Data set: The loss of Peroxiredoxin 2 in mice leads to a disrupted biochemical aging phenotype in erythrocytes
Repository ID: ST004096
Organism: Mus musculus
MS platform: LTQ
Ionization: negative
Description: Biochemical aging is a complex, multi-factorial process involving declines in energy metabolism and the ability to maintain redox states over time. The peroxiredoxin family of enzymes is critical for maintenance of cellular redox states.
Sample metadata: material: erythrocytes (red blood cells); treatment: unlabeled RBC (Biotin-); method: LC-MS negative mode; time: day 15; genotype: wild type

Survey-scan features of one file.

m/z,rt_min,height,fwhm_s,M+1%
350.3,0.68,2.1e4,3,-
625.5,0.68,2.1e4,3,-
712.8,0.68,2.1e4,4,-
555.5,0.68,2.1e4,3,-
418.1,0.68,2.0e4,4,-
559.6,0.68,2.0e4,4,-
486.5,0.68,2.0e4,3,-
408.7,0.68,2.0e4,4,-
582.6,0.68,2.0e4,3,-
416.9,0.68,2.0e4,5,-
673.3,0.68,1.9e4,3,-
440.5,0.68,1.9e4,2,-
652.3,0.68,1.9e4,2,-
526.6,0.68,1.9e4,3,-
437.8,0.68,1.9e4,5,-
730.3,0.68,1.9e4,3,-
476.7,0.68,1.9e4,3,-
651.4,0.68,1.8e4,5,-
521.6,0.68,1.8e4,3,-
851.2,0.68,1.7e4,5,-
220.9,0.68,1.7e4,4,-
629.6,0.68,1.7e4,5,-
439.5,0.68,1.7e4,3,-
438.8,0.68,1.6e4,2,-
685.9,0.68,1.6e4,5,-
552.3,0.68,1.6e4,4,-
441.6,0.68,1.6e4,3,-
145.1,0.68,4.2e5,5,-
244.8,0.68,2.3e5,5,7
228.8,0.68,1.5e5,3,-
344.6,0.68,1.0e5,2,-
260.8,0.68,9.4e4,5,-
328.6,0.68,9.2e4,2,-
366.6,0.68,8.6e4,2,-
266.8,0.68,8.0e4,2,-
450.5,0.68,6.2e4,2,-
550.3,0.68,4.9e4,1,54
466.7,0.68,4.8e4,3,44
129.1,0.68,4.7e4,5,-
388.6,0.68,4.6e4,2,26
382.6,0.68,4.5e4,4,-
482.6,0.68,4.3e4,2,34
488.6,0.68,4.1e4,2,37
472.6,0.68,3.9e4,2,43
671.3,0.68,3.7e4,2,69
588.5,0.68,3.7e4,3,-
428.5,0.68,3.6e4,3,-
456.6,0.68,3.5e4,2,-
566.1,0.68,3.2e4,3,-
504.6,0.68,3.2e4,2,-
426.3,0.68,3.1e4,3,-
570.5,0.68,3.0e4,2,-
532.7,0.68,3.0e4,4,-
603.5,0.68,3.0e4,3,-
334.7,0.68,3.0e4,2,-
434.5,0.68,3.0e4,4,-
502.8,0.68,2.8e4,3,-
492.9,0.68,2.8e4,5,-
534.0,0.68,2.8e4,2,56
503.7,0.68,2.7e4,2,-
693.0,0.68,2.6e4,3,-
452.8,0.68,2.5e4,4,-
571.9,0.68,2.5e4,2,-
654.1,0.68,2.5e4,2,-
632.3,0.68,2.4e4,3,-
346.7,0.68,2.4e4,3,-
656.3,0.68,2.4e4,2,-
474.6,0.68,2.3e4,2,-
481.7,0.68,2.3e4,4,-
687.9,0.68,2.3e4,2,-
606.4,0.68,2.3e4,3,-
478.8,0.68,2.3e4,3,-
548.8,0.68,2.3e4,2,-
446.6,0.68,2.3e4,2,-
624.6,0.68,2.3e4,5,-
530.7,0.68,2.3e4,3,-
519.4,0.68,2.2e4,3,-
540.7,0.68,2.2e4,2,-
508.6,0.68,2.2e4,4,-
609.7,0.68,2.2e4,5,-
579.9,0.68,2.2e4,3,-
471.7,0.68,2.1e4,5,-
501.8,0.68,2.1e4,3,-
622.6,0.68,2.1e4,2,-
687.3,0.68,2.1e4,4,-
490.6,0.68,2.0e4,3,-
531.7,0.68,2.0e4,3,-
666.5,0.68,2.0e4,4,-
288.8,0.68,2.0e4,4,-
617.8,0.68,1.9e4,5,-
535.6,0.68,1.9e4,4,-
630.2,0.68,1.9e4,3,-
745.9,0.68,1.9e4,3,-
590.1,0.68,1.9e4,1,-
646.7,0.68,1.9e4,3,-
646.2,0.68,1.9e4,5,-
420.7,0.68,1.9e4,2,-
587.3,0.68,1.8e4,3,-
433.9,0.68,1.8e4,4,-
464.9,0.68,1.8e4,5,-
676.5,0.68,1.8e4,3,-
520.5,0.68,1.8e4,3,-
484.6,0.68,1.8e4,3,-
529.7,0.68,1.8e4,5,-
419.8,0.68,1.8e4,3,-
495.7,0.68,1.7e4,3,-
700.5,0.68,1.7e4,4,-
422.7,0.68,1.7e4,1,-
447.8,0.68,1.7e4,2,-
479.7,0.68,1.7e4,2,-
480.6,0.68,1.7e4,3,-
423.8,0.68,1.7e4,5,-
553.4,0.68,1.6e4,3,-
580.6,0.68,1.6e4,3,-
596.5,0.68,1.6e4,3,-
658.2,0.68,1.6e4,5,-
776.5,0.68,1.6e4,4,75
362.6,0.68,1.6e4,3,-
627.3,0.68,1.6e4,5,-
621.5,0.68,1.6e4,4,-
161.0,0.69,3.4e5,6,3
212.8,0.69,5.6e4,3,-
360.7,0.69,5.1e4,5,-
350.7,0.69,4.4e4,5,-
173.1,0.69,4.0e4,3,-
282.8,0.69,3.4e4,5,-
466.2,0.69,2.8e4,4,-
312.6,0.69,2.7e4,3,-
272.7,0.69,2.6e4,3,-
429.6,0.69,2.5e4,2,-
618.4,0.69,2.5e4,2,-
444.4,0.69,2.4e4,2,-
475.6,0.69,2.4e4,4,-
604.0,0.69,2.3e4,3,-
468.4,0.69,2.3e4,3,-
663.1,0.69,2.2e4,2,-
679.8,0.69,2.2e4,3,-
720.3,0.69,2.2e4,3,-
575.7,0.69,2.2e4,4,-
619.7,0.69,2.1e4,2,-
514.2,0.69,2.1e4,5,-
669.5,0.69,2.1e4,2,-
594.3,0.69,2.0e4,6,-
653.2,0.69,2.0e4,2,-
872.7,0.69,2.0e4,3,-
500.6,0.69,1.9e4,3,-
607.0,0.69,1.9e4,2,-
525.6,0.69,1.9e4,4,-
568.6,0.69,1.9e4,3,-
445.6,0.69,1.8e4,5,-
626.6,0.69,1.8e4,4,-
451.9,0.69,1.8e4,5,-
605.9,0.69,1.8e4,4,-
567.7,0.69,1.8e4,5,-
647.9,0.69,1.8e4,3,-
734.4,0.69,1.7e4,2,-
470.7,0.69,1.7e4,5,-
528.6,0.69,1.6e4,4,-
262.9,0.69,1.6e4,3,-
150.4,0.70,6.7e4,3,-
291.9,0.70,3.6e4,4,-
179.1,0.70,3.4e4,2,-
453.7,0.70,3.2e4,4,-
736.3,0.70,3.0e4,2,59
491.7,0.70,3.0e4,4,-
189.1,0.70,2.7e4,3,-
677.8,0.70,2.6e4,2,-
323.9,0.70,2.2e4,4,-
556.0,0.70,2.2e4,3,-
591.5,0.70,2.2e4,4,-
634.7,0.70,2.2e4,3,-
678.8,0.70,2.2e4,3,-
584.9,0.70,2.0e4,3,61
639.6,0.70,2.0e4,3,-
668.8,0.70,1.9e4,5,-
105.2,0.70,1.9e4,3,-
569.5,0.70,1.8e4,4,-
728.0,0.70,1.8e4,2,-
539.9,0.70,1.8e4,3,-
675.6,0.70,1.7e4,4,-
662.4,0.70,1.7e4,4,-
794.4,0.70,1.7e4,3,-
707.6,0.70,1.7e4,4,-
522.6,0.70,1.6e4,4,-
733.5,0.70,1.6e4,4,-
753.3,0.70,1.6e4,3,-
640.6,0.70,1.6e4,3,-
151.0,0.71,3.5e5,3,5
185.2,0.71,2.3e5,3,-
232.1,0.71,2.0e5,3,11
270.0,0.71,1.4e5,3,13
373.1,0.71,1.1e5,3,17
276.1,0.71,7.5e4,2,13
269.2,0.71,5.4e4,3,-
285.2,0.71,5.0e4,4,-
252.0,0.71,3.2e4,3,-
468.9,0.71,3.0e4,5,-
222.2,0.71,3.0e4,3,-
229.9,0.71,3.0e4,3,-
574.9,0.71,2.9e4,4,-
